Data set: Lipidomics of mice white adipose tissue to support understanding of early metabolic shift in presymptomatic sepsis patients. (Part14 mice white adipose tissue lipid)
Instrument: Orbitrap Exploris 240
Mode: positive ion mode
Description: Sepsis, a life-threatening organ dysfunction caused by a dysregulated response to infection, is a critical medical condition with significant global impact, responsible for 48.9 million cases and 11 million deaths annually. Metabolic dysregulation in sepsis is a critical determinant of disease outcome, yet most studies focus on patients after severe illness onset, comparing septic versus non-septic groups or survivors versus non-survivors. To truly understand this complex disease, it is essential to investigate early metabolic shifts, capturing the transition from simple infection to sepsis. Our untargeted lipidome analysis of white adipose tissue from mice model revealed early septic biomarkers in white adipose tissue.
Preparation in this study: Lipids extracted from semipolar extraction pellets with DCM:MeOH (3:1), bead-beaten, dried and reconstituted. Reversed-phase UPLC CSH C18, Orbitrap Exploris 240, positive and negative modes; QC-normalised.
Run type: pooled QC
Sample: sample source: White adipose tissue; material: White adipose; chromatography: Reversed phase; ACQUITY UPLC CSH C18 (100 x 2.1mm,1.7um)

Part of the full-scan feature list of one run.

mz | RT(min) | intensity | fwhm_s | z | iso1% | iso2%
778.232 | 13.42 | 7.8e5 | 12 | - | - | -
467.446 | 13.42 | 7.4e5 | 3 | - | - | -
1150.307 | 13.44 | 2.0e6 | 5 | 1 | 76 | -
1148.307 | 13.44 | 1.7e6 | 3 | 1 | 92 | -
800.269 | 13.44 | 1.5e6 | 3 | 1 | 81 | 77
702.568 | 13.44 | 1.4e6 | 3 | 1 | 53 | -
804.593 | 13.44 | 1.1e6 | 7 | 1 | 57 | -
685.435 | 13.44 | 6.1e5 | 7 | - | - | -
1280.387 | 13.44 | 5.9e5 | 3 | - | - | -
1254.282 | 13.45 | 5.4e6 | 21 | - | - | -
1034.380 | 13.45 | 5.2e6 | 3 | 1 | 91 | 84
817.193 | 13.45 | 3.6e6 | 3 | 1 | 71 | 67
1268.241 | 13.45 | 1.2e6 | 13 | 1 | 116 | -
952.304 | 13.45 | 1.2e6 | 3 | - | - | -
670.223 | 13.45 | 8.4e5 | 3 | - | - | -
1228.326 | 13.45 | 6.4e5 | 4 | - | - | -
624.557 | 13.46 | 2.6e6 | 4 | 1 | 48 | -
972.295 | 13.46 | 2.0e6 | 3 | 1 | 45 | -
891.212 | 13.46 | 2.0e6 | 5 | 1 | 81 | 60
644.562 | 13.46 | 1.6e6 | 4 | 1 | 41 | -
801.162 | 13.46 | 1.5e6 | 3 | 1 | 57 | -
1025.362 | 13.46 | 1.4e6 | 3 | 1 | 87 | -
629.512 | 13.46 | 1.3e6 | 4 | - | - | -
1024.360 | 13.46 | 1.2e6 | 3 | - | - | -
708.512 | 13.47 | 1.6e6 | 18 | 1 | 54 | -
1209.273 | 13.47 | 1.6e6 | 15 | 1 | 102 | 77
627.536 | 13.47 | 6.9e5 | 5 | - | - | -
728.265 | 13.48 | 1.6e6 | 4 | 1 | 53 | 39
832.294 | 13.48 | 1.3e6 | 3 | - | - | -
904.333 | 13.48 | 1.0e6 | 5 | 1 | 73 | 73
834.294 | 13.48 | 8.9e5 | 3 | - | - | -
1405.206 | 13.48 | 7.8e5 | 7 | 1 | 91 | -
774.636 | 13.49 | 1.8e6 | 7 | 1 | 63 | -
852.267 | 13.49 | 1.5e6 | 6 | 1 | 36 | -
814.338 | 13.49 | 1.0e6 | 3 | - | - | -
638.608 | 13.49 | 7.3e5 | 3 | - | - | -
989.185 | 13.50 | 6.6e6 | 5 | - | - | -
1005.166 | 13.50 | 6.4e6 | 5 | 1 | 89 | 95
1176.292 | 13.50 | 4.7e6 | 6 | 1 | 105 | -
1175.284 | 13.50 | 3.1e6 | 5 | - | - | -
877.160 | 13.50 | 3.1e6 | 4 | 1 | 62 | -
1010.251 | 13.50 | 2.7e6 | 4 | 1 | 98 | -
1141.204 | 13.50 | 2.5e6 | 4 | 1 | 71 | 51
1344.240 | 13.50 | 1.7e6 | 12 | - | - | -
880.158 | 13.50 | 1.6e6 | 4 | 1 | 40 | -
1156.185 | 13.50 | 1.6e6 | 4 | 1 | 89 | 60
985.104 | 13.50 | 1.5e6 | 3 | - | - | -
985.371 | 13.50 | 1.3e6 | 3 | - | - | -
985.343 | 13.50 | 1.0e6 | 5 | - | - | -
1117.230 | 13.50 | 8.7e5 | 3 | - | - | -
1025.265 | 13.50 | 8.5e5 | 4 | - | - | -
1055.310 | 13.50 | 7.8e5 | 3 | - | - | -
800.455 | 13.50 | 6.7e5 | 6 | - | - | -
610.184 | 13.50 | 6.3e5 | 7 | - | - | -
953.184 | 13.50 | 6.0e5 | 4 | - | - | -
1118.223 | 13.51 | 6.2e6 | 5 | 1 | 104 | 98
1084.344 | 13.51 | 5.5e6 | 4 | 1 | 107 | 96
1179.296 | 13.51 | 2.6e6 | 12 | 1 | 67 | -
802.248 | 13.51 | 2.1e6 | 4 | 1 | 76 | 70
949.198 | 13.51 | 1.5e6 | 5 | 1 | 87 | 72
1283.293 | 13.51 | 8.7e5 | 7 | - | - | -
1160.265 | 13.51 | 8.0e5 | 7 | - | - | -
1061.255 | 13.52 | 4.0e6 | 6 | - | - | -
634.541 | 13.52 | 1.7e6 | 4 | 1 | 45 | -
863.288 | 13.53 | 8.2e6 | 3 | 1 | 81 | 37
1284.276 | 13.53 | 3.8e6 | 8 | 1 | 101 | -
709.541 | 13.53 | 3.4e6 | 3 | - | - | -
1447.160 | 13.53 | 3.4e6 | 5 | 1 | 108 | 87
1297.343 | 13.53 | 2.9e6 | 5 | - | - | -
1002.286 | 13.53 | 2.4e6 | 20 | - | - | -
1446.158 | 13.53 | 2.0e6 | 6 | - | - | -
1345.240 | 13.53 | 2.0e6 | 13 | 1 | 91 | 68
725.511 | 13.53 | 1.8e6 | 3 | - | - | -
1340.335 | 13.53 | 1.5e6 | 5 | - | - | -
1104.190 | 13.53 | 1.2e6 | 5 | 1 | 50 | -
548.504 | 13.53 | 8.8e5 | 5 | - | - | -
1043.230 | 13.53 | 8.4e5 | 5 | - | - | -
720.614 | 13.53 | 6.7e5 | 3 | - | - | -
945.201 | 13.54 | 3.4e6 | 3 | 1 | 87 | -
760.645 | 13.54 | 3.3e6 | 3 | 1 | 57 | -
930.223 | 13.54 | 2.9e6 | 3 | 1 | 80 | -
950.285 | 13.54 | 2.5e6 | 2 | - | - | -
951.290 | 13.54 | 2.4e6 | 4 | - | - | -
1341.335 | 13.54 | 2.0e6 | 5 | 1 | 94 | 68
1443.257 | 13.54 | 1.8e6 | 3 | - | - | -
732.614 | 13.54 | 1.7e6 | 3 | - | - | -
948.199 | 13.54 | 1.5e6 | 3 | - | - | -
1192.239 | 13.54 | 1.4e6 | 3 | 1 | 102 | -
636.593 | 13.54 | 1.1e6 | 3 | - | - | -
746.630 | 13.54 | 1.0e6 | 3 | - | - | -
1402.302 | 13.54 | 8.5e5 | 8 | - | - | -
1240.263 | 13.54 | 8.0e5 | 17 | - | - | -
1282.296 | 13.54 | 7.8e5 | 8 | - | - | -
1375.354 | 13.54 | 6.3e5 | 3 | - | - | -
1386.193 | 13.56 | 3.6e6 | 3 | 1 | 130 | -
1445.253 | 13.56 | 1.6e6 | 3 | - | - | -
1058.255 | 13.57 | 7.1e6 | 7 | 1 | 99 | 99
738.550 | 13.57 | 3.0e6 | 20 | - | - | -
1062.255 | 13.57 | 2.6e6 | 5 | - | - | -
759.224 | 13.57 | 1.4e6 | 3 | - | - | -
1007.343 | 13.58 | 4.6e6 | 2 | - | - | -
730.574 | 13.58 | 4.4e6 | 3 | 1 | 59 | -
909.282 | 13.58 | 3.3e6 | 3 | - | - | -
993.329 | 13.58 | 2.8e6 | 3 | - | - | -
1207.297 | 13.59 | 1.8e6 | 3 | - | - | -
1370.363 | 13.60 | 4.9e6 | 6 | - | - | -
1147.544 | 13.61 | 6.3e6 | 4 | - | - | -
429.089 | 13.61 | 5.3e6 | 5 | - | - | -
445.120 | 13.61 | 3.8e6 | 5 | - | - | -
430.089 | 13.61 | 3.5e6 | 5 | - | - | -
415.037 | 13.61 | 3.1e6 | 6 | - | - | -
287.076 | 13.61 | 3.0e6 | 3 | - | - | -
1147.111 | 13.62 | 8.0e6 | 4 | 1 | 100 | -
1372.363 | 13.62 | 6.4e6 | 8 | 1 | 69 | 53
268.978 | 13.62 | 6.3e6 | 6 | - | - | -
360.029 | 13.62 | 5.8e6 | 5 | - | - | -
1132.298 | 13.62 | 5.2e6 | 3 | - | - | -
1131.304 | 13.62 | 4.5e6 | 3 | - | - | -
371.101 | 13.62 | 4.2e6 | 7 | - | - | -
286.587 | 13.62 | 4.2e6 | 4 | - | - | -
287.086 | 13.62 | 4.1e6 | 4 | - | - | -
835.666 | 13.62 | 3.6e6 | 5 | - | - | -
286.836 | 13.62 | 3.3e6 | 4 | - | - | -
287.336 | 13.62 | 2.5e6 | 3 | - | - | -
227.449 | 13.62 | 2.4e6 | 5 | - | - | -
269.978 | 13.62 | 2.1e6 | 6 | - | - | -
223.064 | 13.62 | 2.0e6 | 6 | - | - | -
225.043 | 13.63 | 3.0e6 | 6 | - | - | -
344.977 | 13.63 | 2.6e6 | 4 | - | - | -
308.026 | 13.63 | 2.4e6 | 6 | - | - | -
1187.353 | 13.64 | 6.8e6 | 5 | - | - | -
1375.357 | 13.64 | 2.3e6 | 4 | - | - | -
1371.363 | 13.65 | 4.6e6 | 6 | - | - | -
982.332 | 13.65 | 4.4e6 | 3 | - | - | -
818.193 | 13.65 | 4.2e6 | 3 | 1 | 61 | 46
1178.286 | 13.66 | 5.4e6 | 3 | 1 | 67 | 39
1118.224 | 13.66 | 5.0e6 | 5 | 1 | 104 | -
1296.343 | 13.66 | 4.2e6 | 10 | 1 | 116 | -
998.288 | 13.66 | 4.2e6 | 5 | - | - | -
981.333 | 13.66 | 4.0e6 | 4 | - | - | -
817.193 | 13.66 | 3.9e6 | 3 | - | - | -
809.651 | 13.66 | 3.0e6 | 3 | 1 | 54 | -
893.213 | 13.66 | 2.6e6 | 2 | - | - | -
1122.223 | 13.66 | 2.6e6 | 3 | - | - | -
1001.289 | 13.66 | 2.2e6 | 5 | 1 | 47 | -
1157.184 | 13.66 | 2.1e6 | 3 | - | - | -
702.214 | 13.66 | 1.8e6 | 16 | - | - | -
1238.267 | 13.66 | 1.6e6 | 5 | - | - | -
1256.283 | 13.66 | 1.3e6 | 6 | - | - | -
551.503 | 13.67 | 3.9e6 | 3 | 1 | 35 | -
1177.288 | 13.67 | 3.8e6 | 5 | - | - | -
1024.362 | 13.67 | 2.3e6 | 3 | 1 | 70 | -
1155.189 | 13.67 | 1.9e6 | 3 | 1 | 86 | -
776.232 | 13.67 | 1.3e6 | 14 | - | - | -
1022.379 | 13.67 | 7.0e5 | 6 | - | - | -
1162.279 | 13.68 | 6.1e6 | 4 | 1 | 110 | 109
586.541 | 13.68 | 6.0e6 | 4 | 1 | 44 | -
1160.003 | 13.68 | 4.0e6 | 3 | 1 | 78 | -
607.470 | 13.68 | 2.6e6 | 3 | - | - | -
722.629 | 13.68 | 2.4e6 | 4 | 1 | 47 | -
1084.345 | 13.68 | 2.3e6 | 3 | 1 | 88 | 94
1224.249 | 13.68 | 2.0e6 | 5 | 1 | 77 | -
1223.251 | 13.68 | 1.5e6 | 6 | - | - | -
666.567 | 13.70 | 5.6e6 | 4 | 1 | 42 | -
636.556 | 13.70 | 2.8e6 | 4 | 1 | 45 | -
1341.335 | 13.70 | 2.5e6 | 12 | - | - | -
671.523 | 13.70 | 2.1e6 | 3 | 1 | 48 | -
817.649 | 13.70 | 2.1e6 | 6 | - | - | -
1206.295 | 13.70 | 2.1e6 | 9 | 1 | 116 | -
388.394 | 13.70 | 2.0e6 | 17 | - | - | -
751.526 | 13.70 | 2.0e6 | 3 | - | - | -
678.567 | 13.70 | 1.8e6 | 5 | 1 | 41 | -
722.528 | 13.70 | 1.7e6 | 14 | - | - | -
1266.260 | 13.70 | 1.5e6 | 3 | 1 | 118 | -
641.512 | 13.70 | 1.2e6 | 3 | - | - | -
703.214 | 13.70 | 9.6e5 | 14 | - | - | -
1266.344 | 13.70 | 8.6e5 | 8 | 1 | 67 | -
1045.333 | 13.70 | 7.4e5 | 5 | - | - | -
735.554 | 13.71 | 4.2e6 | 4 | - | - | -
1186.018 | 13.71 | 2.4e6 | 3 | - | - | -
1268.254 | 13.71 | 2.4e6 | 5 | - | - | -
786.661 | 13.71 | 2.1e6 | 4 | - | - | -
1270.244 | 13.71 | 2.0e6 | 6 | - | - | -
772.645 | 13.71 | 1.9e6 | 3 | 1 | 44 | -
1428.238 | 13.71 | 1.7e6 | 4 | 1 | 113 | -
1103.197 | 13.71 | 8.9e5 | 5 | - | - | -
694.598 | 13.71 | 8.2e5 | 3 | - | - | -
750.558 | 13.71 | 7.7e5 | 14 | - | - | -
1414.223 | 13.72 | 2.7e6 | 5 | 1 | 111 | -
758.630 | 13.72 | 1.8e6 | 3 | - | - | -
708.512 | 13.72 | 1.5e6 | 15 | - | - | -
1324.312 | 13.72 | 1.2e6 | 5 | 1 | 99 | 66
1302.337 | 13.72 | 8.8e5 | 6 | - | - | -
1273.241 | 13.72 | 7.1e5 | 3 | - | - | -
665.461 | 13.72 | 5.8e5 | 13 | - | - | -
633.486 | 13.73 | 8.5e6 | 3 | 1 | 44 | 15
816.648 | 13.73 | 4.2e6 | 8 | - | - | -
842.663 | 13.73 | 3.4e6 | 5 | - | - | -
1121.222 | 13.73 | 2.7e6 | 7 | - | - | -
313.274 | 13.73 | 2.5e6 | 5 | - | - | -
654.603 | 13.73 | 1.9e6 | 3 | 1 | 51 | -
800.661 | 13.73 | 1.2e6 | 4 | - | - | -
679.482 | 13.73 | 1.2e6 | 3 | - | - | -
1078.300 | 13.73 | 8.3e5 | 8 | - | - | -
668.619 | 13.73 | 7.0e5 | 4 | - | - | -
1406.203 | 13.73 | 6.7e5 | 10 | - | - | -
577.519 | 13.74 | 4.6e6 | 4 | 1 | 39 | -
1284.274 | 13.74 | 4.2e6 | 29 | - | - | -
950.324 | 13.74 | 3.7e6 | 3 | 1 | 96 | -
680.481 | 13.74 | 3.0e6 | 34 | 1 | 51 | 17
595.530 | 13.74 | 2.9e6 | 4 | 1 | 53 | -
1115.356 | 13.74 | 2.7e6 | 11 | - | - | -
1175.284 | 13.74 | 1.9e6 | 5 | - | - | -
1174.286 | 13.74 | 1.2e6 | 6 | - | - | -
685.500 | 13.74 | 9.7e5 | 3 | - | - | -
1311.257 | 13.74 | 9.0e5 | 8 | - | - | -
818.653 | 13.74 | 6.1e5 | 5 | - | - | -
662.572 | 13.75 | 5.0e6 | 4 | 1 | 46 | -
704.583 | 13.75 | 4.4e6 | 5 | 1 | 65 | 17
718.598 | 13.75 | 4.2e6 | 4 | - | - | -
1324.172 | 13.75 | 3.7e6 | 3 | 1 | 115 | -
1338.189 | 13.75 | 3.5e6 | 3 | 1 | 125 | -
1288.269 | 13.75 | 2.6e6 | 16 | - | - | -
667.527 | 13.75 | 2.2e6 | 3 | - | - | -
965.340 | 13.75 | 2.0e6 | 3 | - | - | -
964.338 | 13.75 | 1.8e6 | 3 | - | - | -
1026.282 | 13.75 | 1.8e6 | 3 | 1 | 92 | 89
1320.071 | 13.75 | 1.5e6 | 3 | - | - | -
978.355 | 13.75 | 1.3e6 | 4 | 1 | 90 | -
760.644 | 13.75 | 1.2e6 | 6 | 1 | 56 | -
709.540 | 13.75 | 1.2e6 | 3 | - | - | -
1401.303 | 13.75 | 1.2e6 | 12 | - | - | -
1318.075 | 13.75 | 1.2e6 | 3 | - | - | -
892.679 | 13.75 | 1.0e6 | 5 | - | - | -
1403.300 | 13.75 | 9.6e5 | 11 | 1 | 74 | -
1045.219 | 13.75 | 9.4e5 | 14 | - | - | -
746.629 | 13.75 | 9.2e5 | 4 | - | - | -
1256.194 | 13.75 | 6.3e5 | 8 | - | - | -
1208.284 | 13.76 | 3.8e6 | 9 | 1 | 92 | 78
1238.052 | 13.76 | 2.7e6 | 3 | - | - | -
1264.347 | 13.76 | 1.1e6 | 12 | 1 | 79 | -
565.567 | 13.76 | 6.8e5 | 10 | - | - | -
1446.159 | 13.77 | 5.7e6 | 5 | - | - | -
908.278 | 13.77 | 4.0e6 | 8 | 1 | 91 | 77
947.198 | 13.77 | 2.9e6 | 3 | 1 | 50 | -
931.217 | 13.77 | 2.5e6 | 3 | 1 | 59 | 35
930.221 | 13.77 | 2.4e6 | 4 | - | - | -
866.663 | 13.77 | 2.4e6 | 5 | 1 | 46 | -
835.220 | 13.77 | 7.2e5 | 6 | - | - | -
890.234 | 13.78 | 8.4e6 | 4 | 1 | 88 | 45
1132.273 | 13.78 | 7.5e6 | 7 | - | - | -
945.200 | 13.78 | 2.4e6 | 4 | 1 | 87 | -
817.193 | 13.78 | 2.2e6 | 5 | - | - | -
1024.219 | 13.78 | 2.1e6 | 3 | 1 | 97 | 66
818.194 | 13.78 | 2.0e6 | 4 | 1 | 80 | 44
1023.220 | 13.78 | 1.9e6 | 4 | - | - | -
688.610 | 13.78 | 1.9e6 | 4 | 1 | 50 | -
693.561 | 13.78 | 1.6e6 | 4 | 1 | 63 | -
653.572 | 13.78 | 7.0e5 | 3 | - | - | -
1264.066 | 13.79 | 8.3e6 | 3 | 1 | 75 | 35
603.534 | 13.79 | 5.7e6 | 4 | 1 | 34 | -
684.556 | 13.79 | 5.4e6 | 4 | 1 | 41 | -
339.289 | 13.79 | 5.0e6 | 5 | 1 | 22 | -
663.454 | 13.79 | 4.8e6 | 17 | 1 | 46 | -
621.545 | 13.79 | 3.1e6 | 4 | - | - | -
1244.171 | 13.79 | 1.9e6 | 8 | - | - | -
705.495 | 13.79 | 1.2e6 | 3 | 1 | 60 | -
848.271 | 13.79 | 1.1e6 | 6 | 1 | 77 | -
1460.210 | 13.79 | 1.0e6 | 8 | 1 | 119 | -
694.634 | 13.79 | 6.4e5 | 3 | - | - | -
1224.326 | 13.80 | 2.9e6 | 3 | 1 | 57 | 39
666.603 | 13.80 | 2.8e6 | 4 | 1 | 46 | -
680.619 | 13.80 | 2.6e6 | 4 | 1 | 39 | -
1344.240 | 13.80 | 1.8e6 | 16 | 1 | 119 | -
1088.285 | 13.80 | 1.3e6 | 3 | 1 | 47 | -
689.513 | 13.80 | 1.2e6 | 3 | - | - | -
1402.301 | 13.80 | 1.2e6 | 12 | - | - | -
711.514 | 13.80 | 1.1e6 | 4 | - | - | -
1159.182 | 13.80 | 9.9e5 | 5 | 1 | 70 | -
1222.329 | 13.81 | 2.1e6 | 3 | 1 | 115 | -
1086.280 | 13.81 | 9.1e5 | 4 | 1 | 100 | -
868.679 | 13.82 | 1.3e6 | 6 | - | - | -
1400.305 | 13.82 | 9.9e5 | 14 | - | - | -
774.601 | 13.82 | 8.5e5 | 5 | - | - | -
1376.356 | 13.82 | 7.8e5 | 6 | - | - | -
1356.307 | 13.82 | 5.9e5 | 5 | 1 | 114 | -
1204.240 | 13.84 | 6.3e6 | 5 | 1 | 97 | 87
718.598 | 13.84 | 4.9e6 | 4 | 1 | 53 | -
1218.256 | 13.84 | 4.3e6 | 6 | 1 | 121 | -
1109.400 | 13.84 | 4.2e6 | 3 | 1 | 94 | 56
1108.398 | 13.84 | 3.8e6 | 3 | - | - | -
1370.163 | 13.84 | 3.0e6 | 3 | 1 | 123 | -
1426.224 | 13.84 | 1.8e6 | 5 | 1 | 117 | -
666.639 | 13.84 | 1.6e6 | 3 | 1 | 36 | -
1202.227 | 13.84 | 1.5e6 | 4 | 1 | 110 | -
1208.321 | 13.84 | 1.3e6 | 3 | - | - | -
1308.257 | 13.84 | 1.1e6 | 4 | - | - | -
1198.141 | 13.84 | 1.1e6 | 5 | - | - | -
1100.300 | 13.84 | 1.0e6 | 9 | 1 | 83 | -
723.555 | 13.84 | 1.0e6 | 3 | - | - | -
697.538 | 13.84 | 9.2e5 | 5 | - | - | -
1197.139 | 13.84 | 8.0e5 | 5 | - | - | -
709.515 | 13.84 | 8.0e5 | 6 | - | - | -
1200.138 | 13.84 | 7.6e5 | 3 | 1 | 95 | -
627.496 | 13.84 | 7.4e5 | 3 | - | - | -
1432.232 | 13.84 | 7.3e5 | 5 | - | - | -
389.397 | 13.84 | 6.3e5 | 13 | - | - | -
1264.206 | 13.85 | 8.2e6 | 5 | - | - | -
1278.223 | 13.85 | 6.7e6 | 5 | - | - | -
1142.219 | 13.85 | 4.3e6 | 3 | 1 | 89 | 75
1117.338 | 13.85 | 3.2e6 | 5 | 1 | 74 | -
1258.106 | 13.85 | 3.1e6 | 4 | 1 | 98 | 93
692.583 | 13.85 | 2.9e6 | 8 | 1 | 46 | -
1104.318 | 13.85 | 2.6e6 | 3 | 1 | 54 | -
1257.107 | 13.85 | 2.4e6 | 5 | - | - | -
1039.250 | 13.85 | 2.4e6 | 3 | 1 | 95 | 105
1263.193 | 13.85 | 2.1e6 | 5 | - | - | -
622.544 | 13.85 | 2.0e6 | 8 | 1 | 32 | -
594.582 | 13.85 | 1.7e6 | 3 | - | - | -
951.198 | 13.85 | 1.6e6 | 4 | 1 | 53 | -
810.681 | 13.85 | 1.4e6 | 4 | 1 | 62 | -
950.200 | 13.85 | 1.3e6 | 4 | - | - | -
696.240 | 13.85 | 1.1e6 | 4 | - | - | -
1184.198 | 13.85 | 1.1e6 | 5 | - | - | -
1071.219 | 13.85 | 1.1e6 | 3 | 1 | 102 | -
1083.183 | 13.85 | 9.2e5 | 5 | - | - | -
1085.185 | 13.85 | 8.4e5 | 3 | - | - | -
620.598 | 13.85 | 7.6e5 | 5 | - | - | -
748.644 | 13.85 | 7.0e5 | 7 | - | - | -
1114.189 | 13.85 | 6.2e5 | 3 | - | - | -
1158.363 | 13.86 | 3.5e6 | 5 | 1 | 109 | 109
650.608 | 13.86 | 3.4e6 | 3 | 1 | 44 | -
1262.192 | 13.86 | 1.6e6 | 3 | - | - | -
1043.227 | 13.86 | 1.5e6 | 14 | - | - | -
1245.130 | 13.86 | 1.3e6 | 4 | - | - | -
949.199 | 13.86 | 1.3e6 | 4 | - | - | -
672.590 | 13.86 | 1.1e6 | 3 | - | - | -
554.176 | 13.86 | 9.9e5 | 14 | - | - | -
576.572 | 13.86 | 6.0e5 | 3 | - | - | -
815.700 | 13.87 | 4.3e6 | 5 | 1 | 52 | 15
842.663 | 13.87 | 2.6e6 | 5 | 1 | 46 | -
632.598 | 13.87 | 1.5e6 | 3 | 1 | 48 | -
1252.201 | 13.87 | 6.9e5 | 9 | - | - | -
1082.255 | 13.88 | 8.4e6 | 3 | 1 | 97 | 87
1266.268 | 13.88 | 5.9e6 | 4 | - | - | -
1285.272 | 13.88 | 4.9e6 | 28 | 1 | 107 | 73
1322.328 | 13.88 | 1.8e6 | 6 | 1 | 116 | -
1192.238 | 13.88 | 9.7e5 | 12 | - | - | -
297.083 | 13.88 | 7.9e5 | 14 | - | - | -
1290.263 | 13.88 | 7.3e5 | 6 | - | - | -
669.543 | 13.89 | 6.6e6 | 3 | 1 | 46 | -
1054.220 | 13.89 | 2.8e6 | 3 | 1 | 93 | -
1068.240 | 13.89 | 2.3e6 | 3 | 1 | 103 | -
789.685 | 13.89 | 2.0e6 | 3 | 1 | 47 | -
1326.317 | 13.89 | 1.8e6 | 7 | 1 | 86 | 61
784.667 | 13.89 | 1.5e6 | 3 | 1 | 58 | -
1371.267 | 13.89 | 8.9e5 | 3 | - | - | -
698.256 | 13.90 | 5.6e6 | 3 | 1 | 67 | 50
1342.336 | 13.90 | 2.8e6 | 17 | - | - | -
1340.336 | 13.90 | 2.7e6 | 3 | - | - | -
680.583 | 13.90 | 1.8e6 | 2 | - | - | -
1388.285 | 13.90 | 1.7e6 | 3 | 1 | 57 | -
1282.305 | 13.90 | 1.1e6 | 8 | - | - | -
1448.257 | 13.92 | 1.9e6 | 10 | - | - | -
355.070 | 13.93 | 7.8e6 | 6 | 1 | 34 | -
1224.194 | 13.93 | 6.6e6 | 3 | 3 | 120 | -
285.010 | 13.93 | 6.0e6 | 5 | - | - | -
1185.309 | 13.93 | 5.4e6 | 5 | - | - | -
1247.358 | 13.93 | 4.5e6 | 4 | - | - | -
305.342 | 13.93 | 3.5e6 | 3 | - | - | -
305.591 | 13.93 | 3.3e6 | 4 | - | - | -
305.092 | 13.93 | 2.9e6 | 3 | - | - | -
305.841 | 13.93 | 2.5e6 | 3 | - | - | -
305.581 | 13.93 | 2.2e6 | 3 | - | - | -
227.449 | 13.93 | 2.0e6 | 5 | - | - | -
1186.309 | 13.95 | 6.4e6 | 3 | - | - | -
268.978 | 13.95 | 6.1e6 | 6 | - | - | -
1312.195 | 13.95 | 5.6e6 | 5 | 1 | 57 | 64
1224.492 | 13.95 | 5.5e6 | 3 | - | - | -
1310.197 | 13.95 | 4.6e6 | 5 | 1 | 93 | -
1261.373 | 13.95 | 4.6e6 | 5 | - | - | -
1087.324 | 13.95 | 4.0e6 | 3 | 1 | 94 | -
429.089 | 13.95 | 3.9e6 | 5 | - | - | -
1205.325 | 13.95 | 3.8e6 | 3 | 1 | 106 | -
1373.360 | 13.95 | 3.6e6 | 11 | - | - | -
1178.293 | 13.95 | 3.4e6 | 5 | - | - | -
1140.252 | 13.95 | 2.8e6 | 5 | - | - | -
305.081 | 13.95 | 2.5e6 | 3 | - | - | -
225.043 | 13.95 | 2.1e6 | 6 | - | - | -
1289.269 | 13.95 | 1.8e6 | 12 | - | - | -
1280.316 | 13.95 | 1.5e6 | 12 | - | - | -
1116.243 | 13.96 | 6.5e6 | 4 | - | - | -
1172.305 | 13.96 | 5.7e6 | 4 | 1 | 105 | 89
1162.282 | 13.96 | 2.8e6 | 5 | - | - | -
1367.259 | 13.96 | 2.7e6 | 5 | 1 | 120 | 98
299.062 | 13.97 | 8.0e6 | 7 | - | - | -
341.018 | 13.97 | 1.8e6 | 7 | - | - | -
681.484 | 13.97 | 1.6e6 | 15 | - | - | -
999.288 | 13.98 | 5.1e6 | 4 | - | - | -
936.306 | 13.98 | 4.2e6 | 3 | - | - | -
